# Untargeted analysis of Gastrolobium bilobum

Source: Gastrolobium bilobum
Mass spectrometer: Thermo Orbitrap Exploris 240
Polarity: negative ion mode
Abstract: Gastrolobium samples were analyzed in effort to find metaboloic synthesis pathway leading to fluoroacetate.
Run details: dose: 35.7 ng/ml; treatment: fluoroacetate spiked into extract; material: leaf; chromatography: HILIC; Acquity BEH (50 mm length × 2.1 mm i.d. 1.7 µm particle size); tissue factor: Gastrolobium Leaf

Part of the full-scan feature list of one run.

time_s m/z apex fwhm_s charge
14 175.9812 4.4e4 3 -
14 404.1927 5.3e5 1 1
14 257.1759 3.1e5 1 1
14 455.1901 1.7e5 1 1
14 274.0933 1.6e5 1 -
14 366.1995 1.6e5 1 -
14 362.1722 1.3e5 1 -
14 134.8946 1.2e5 4 -
14 256.1919 1.2e5 1 -
14 169.8340 1.1e5 2 -
14 441.1220 8.6e4 1 1
14 213.8796 8.0e4 2 -
14 474.2350 7.6e4 1 -
14 424.1195 7.3e4 1 -
14 171.8315 6.7e4 2 -
14 136.8918 5.3e4 4 -
14 155.8657 4.9e4 3 -
14 319.1878 4.9e4 2 -
14 183.0371 4.8e4 1 -
14 256.1555 3.6e5 1 1
14 329.1609 3.3e5 1 1
14 171.1027 2.8e5 1 1
14 265.1413 2.2e5 0 -
14 297.1345 1.7e5 1 -
14 257.1031 1.1e5 1 -
14 363.1787 9.8e4 1 -
14 306.1559 9.1e4 1 -
14 392.1563 8.4e4 1 -
14 306.1197 7.6e4 1 -
14 281.1161 7.4e4 1 -
14 326.0829 7.0e4 1 -
14 333.0570 4.4e4 1 -
14 515.2133 1.0e5 1 -
14 385.1142 5.5e4 1 -
14 355.1584 4.9e4 1 -
14 395.0985 1.4e5 1 -
14 359.0986 9.6e4 1 -
14 285.0842 7.7e4 1 -
14 305.1718 5.7e5 1 1
14 129.0193 5.4e5 1 -
14 336.9990 5.1e5 1 1
14 277.1445 4.0e5 1 -
14 327.1810 1.9e5 2 -
14 278.1534 1.6e5 1 1
14 342.1011 1.4e5 1 -
14 310.1637 1.3e5 1 -
14 243.9413 9.3e4 1 -
14 251.1274 8.8e4 1 -
14 231.9920 8.3e4 1 -
14 212.0565 7.4e4 1 -
14 306.1347 7.2e4 1 -
14 263.0410 7.0e4 1 -
14 213.0153 6.8e4 1 -
14 536.9864 6.4e4 1 -
14 613.3061 5.3e4 1 -
14 272.9343 5.1e4 1 -
14 85.0295 5.1e4 1 -
14 268.0939 5.0e4 1 -
15 167.0019 2.1e5 1 -
15 313.1654 2.0e5 1 -
15 336.9197 1.9e5 1 -
15 296.1635 1.7e5 1 -
15 159.1027 1.6e5 1 -
15 166.8969 1.5e5 1 -
15 167.8367 1.1e5 2 -
15 272.1868 2.8e5 1 1
15 254.1762 1.5e5 1 -
15 318.2033 7.5e4 1 -
15 353.2157 6.9e4 1 -
15 237.1110 6.8e4 0 -
15 196.0252 5.7e4 1 -
15 300.9215 4.3e5 1 -
15 257.8192 2.8e5 3 -
15 255.8222 2.4e5 3 -
15 153.0193 4.8e4 1 -
15 316.9094 4.6e4 3 -
15 224.8035 3.2e5 1 -
15 291.1563 2.6e5 1 -
15 208.8501 2.6e5 1 -
15 316.7392 2.3e5 1 -
15 226.8012 2.1e5 1 -
15 206.8524 2.0e5 1 -
15 290.0882 1.8e5 1 -
15 117.0418 1.3e5 1 -
15 318.7373 1.2e5 0 -
15 259.8162 1.1e5 3 -
15 264.1373 9.9e4 1 -
15 328.0621 8.1e4 1 -
15 335.1824 6.4e4 1 -
15 409.2232 5.1e4 1 -
15 197.8079 5.3e5 1 -
15 195.8109 3.5e5 2 -
15 329.2333 3.0e5 1 1
15 199.8050 2.3e5 3 -
15 241.1063 1.9e5 1 -
15 127.1129 1.7e5 1 -
15 273.0434 1.5e5 1 -
15 330.0413 1.4e5 1 1
15 314.0466 1.2e5 1 -
15 68.0016 1.1e5 2 -
